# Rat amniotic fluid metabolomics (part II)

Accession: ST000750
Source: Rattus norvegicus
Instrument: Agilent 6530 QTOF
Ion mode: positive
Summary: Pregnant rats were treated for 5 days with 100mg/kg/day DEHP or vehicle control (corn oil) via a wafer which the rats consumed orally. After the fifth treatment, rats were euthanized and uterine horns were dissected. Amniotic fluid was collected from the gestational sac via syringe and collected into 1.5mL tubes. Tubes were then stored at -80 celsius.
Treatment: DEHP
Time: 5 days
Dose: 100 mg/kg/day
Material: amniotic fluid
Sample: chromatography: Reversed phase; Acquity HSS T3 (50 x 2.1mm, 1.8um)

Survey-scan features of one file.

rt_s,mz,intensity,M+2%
1413,133.930,7.0e3,-
1413,203.051,1.8e3,-
1414,425.339,6.0e3,-
1414,188.978,6.1e3,-
1414,669.464,3.7e3,-
1414,255.943,1.9e3,-
1415,340.358,8.9e3,-
1415,453.334,5.4e3,-
1415,214.985,2.8e3,-
1415,210.168,2.7e3,-
1415,158.996,2.6e3,-
1415,531.817,2.9e3,-
1415,100.962,2.8e3,-
1416,351.254,3.8e3,-
1416,146.958,3.2e3,-
1416,451.284,2.9e3,-
1416,675.547,5.3e3,-
1417,675.543,5.2e3,-
1418,304.942,2.8e3,-
1418,128.981,2.4e3,-
1418,393.751,2.3e3,-
1418,206.134,1.8e3,-
1418,185.989,6.6e3,-
1418,127.983,6.4e3,-
1418,366.373,4.7e3,-
1418,437.362,1.9e3,-
1418,202.663,1.8e3,-
1419,157.084,2.5e3,-
1419,168.015,2.0e3,-
1419,175.982,1.8e3,-
1419,740.569,1.9e3,-
1420,358.733,4.9e3,-
1420,698.489,2.9e3,-
1420,305.018,2.8e3,-
1420,359.229,2.7e3,-
1420,700.492,2.4e3,-
1420,286.930,2.3e3,-
1420,678.508,3.2e3,-
1420,502.218,1.9e3,-
1420,255.946,1.9e3,-
1421,167.066,5.6e3,-
1421,611.408,5.4e3,-
1421,318.942,2.1e3,-
1421,191.023,1.8e3,-
1421,135.926,4.9e3,-
1421,146.957,3.5e3,-
1421,385.308,3.4e3,-
1421,205.987,2.4e3,-
1421,117.959,2.2e3,-
1422,127.981,6.0e3,-
1422,450.792,3.9e3,-
1422,133.970,2.1e3,-
1422,884.608,3.1e3,-
1422,412.235,2.9e3,-
1422,785.517,1.8e3,-
1423,380.242,1.9e3,-
1423,176.953,8.2e3,-
1424,103.962,2.4e3,-
1424,423.253,1.9e3,-
1425,907.772,4.7e3,-
1425,202.997,2.5e3,-
1425,142.032,2.1e3,-
1425,127.957,9.2e3,-
1425,144.977,5.6e3,-
1425,64.016,3.7e3,-
1425,290.932,2.3e3,-
1425,191.021,2.1e3,-
1426,295.194,3.2e3,-
1426,304.944,2.2e3,-
1426,128.977,2.1e3,-
1426,170.992,2.0e3,-
1426,371.740,5.2e3,-
1426,112.987,3.3e3,-
1426,726.508,2.8e3,-
1427,727.535,4.2e3,-
1427,704.531,3.1e3,24
1427,146.960,3.1e3,-
1427,272.946,3.0e3,-
1427,255.945,2.1e3,-
1427,117.956,1.9e3,-
1427,337.236,1.8e3,-
1428,449.364,3.2e3,-
1428,105.474,2.1e3,-
1428,728.557,1.8e3,-
1428,364.257,5.1e3,-
1429,379.262,6.5e3,-
1429,719.571,4.3e3,26
1429,689.559,2.8e3,-
1429,915.740,8.5e3,23
1429,263.681,6.5e3,-
1429,243.169,4.3e3,-
1430,169.124,9.0e3,-
1430,210.152,3.7e3,-
1430,370.352,2.5e3,-
1430,190.978,2.0e3,-
1431,569.384,5.1e3,-
1431,647.370,2.3e3,-
1431,97.970,2.3e3,-
1431,447.347,4.7e3,-
1431,396.747,3.6e3,-
